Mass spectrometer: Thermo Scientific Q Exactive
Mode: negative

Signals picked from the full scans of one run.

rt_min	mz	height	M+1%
13.35	145.004	6.1e5	8
13.35	145.116	5.8e5	-
13.35	85.029	5.3e5	-
13.35	111.009	3.5e5	-
13.35	203.056	3.1e5	-
13.35	88.004	2.4e5	-
13.35	216.036	1.5e5	-
13.35	566.123	1.2e5	-
13.38	189.052	3.2e5	-
13.38	320.055	2.6e5	-
13.38	208.057	2.5e5	-
13.38	175.025	2.0e5	-
13.38	135.051	1.8e5	-
13.38	244.987	1.6e5	-
13.38	200.997	1.6e5	-
13.38	161.913	1.5e5	-
13.38	432.558	1.5e5	50
13.38	246.042	1.4e5	-
13.40	115.921	5.4e5	-
13.40	343.091	3.0e5	-
13.40	99.926	2.8e5	-
13.40	259.087	2.4e5	-
13.40	587.030	2.0e5	-
13.40	172.018	1.7e5	-
13.40	114.020	1.7e5	-
13.40	104.001	1.5e5	-
13.40	282.020	1.3e5	-
13.43	194.906	7.3e5	-
13.43	78.959	4.8e5	-
13.43	252.486	4.7e5	-
13.43	72.009	4.5e5	-
13.43	505.978	3.5e5	-
13.43	235.046	2.5e5	-
13.43	210.910	1.5e5	-
13.43	236.953	1.2e5	-
13.46	203.023	7.4e5	8
13.46	270.931	2.5e5	-
13.46	186.038	2.0e5	-
13.46	261.073	1.7e5	-
13.46	236.023	1.5e5	-
13.46	131.046	1.4e5	-
13.46	104.069	1.3e5	-
13.46	249.966	1.3e5	-
13.46	234.002	1.2e5	-
13.48	610.113	4.6e5	24
13.48	247.971	3.5e5	-
13.48	146.966	2.6e5	-
13.48	205.035	2.5e5	-
13.48	304.553	1.7e5	-
13.48	242.052	1.2e5	-
13.51	73.029	6.2e5	-
13.51	202.026	5.3e5	-
13.51	290.099	2.3e5	-
13.51	296.051	1.3e5	-
13.51	236.030	1.1e5	-
13.54	318.096	9.1e5	9
13.54	78.959	7.8e5	-
13.54	146.065	3.4e5	-
13.54	247.057	1.7e5	-
13.54	256.096	1.2e5	-
13.54	197.022	1.2e5	-
13.57	355.088	1.5e5	-
13.57	190.036	1.1e5	-
13.60	166.975	7.2e5	-
13.60	540.053	6.7e5	21
13.60	289.010	4.7e5	-
13.60	535.084	2.3e5	39
13.62	187.109	5.4e5	7
13.62	162.893	1.3e5	-
13.62	234.976	1.3e5	-
13.62	288.084	1.2e5	-
13.62	159.894	1.1e5	-
13.65	487.100	1.2e5	-
13.68	445.053	3.8e5	-
13.68	287.100	2.7e5	-
13.68	604.070	2.1e5	-
13.68	229.012	1.9e5	-
13.68	652.171	1.3e5	-
13.68	322.044	1.3e5	-
13.71	639.104	7.5e5	50
13.71	481.000	6.2e5	17
13.71	640.103	5.1e5	-
13.71	402.995	4.6e5	11
13.71	158.939	4.1e5	-
13.71	117.929	3.2e5	-
13.71	633.128	2.7e5	-
13.71	306.067	2.5e5	-
13.71	689.046	2.3e5	-
13.71	508.012	1.6e5	28
13.71	341.109	1.5e5	-
13.71	691.042	1.2e5	-
13.74	335.024	5.4e5	27
13.74	289.033	3.1e5	-
13.74	541.021	3.0e5	18
13.74	362.051	2.8e5	-
13.74	401.130	1.6e5	-
13.74	303.131	1.5e5	-
13.77	239.016	4.8e5	8
13.77	174.992	1.7e5	-
13.77	402.011	1.6e5	-
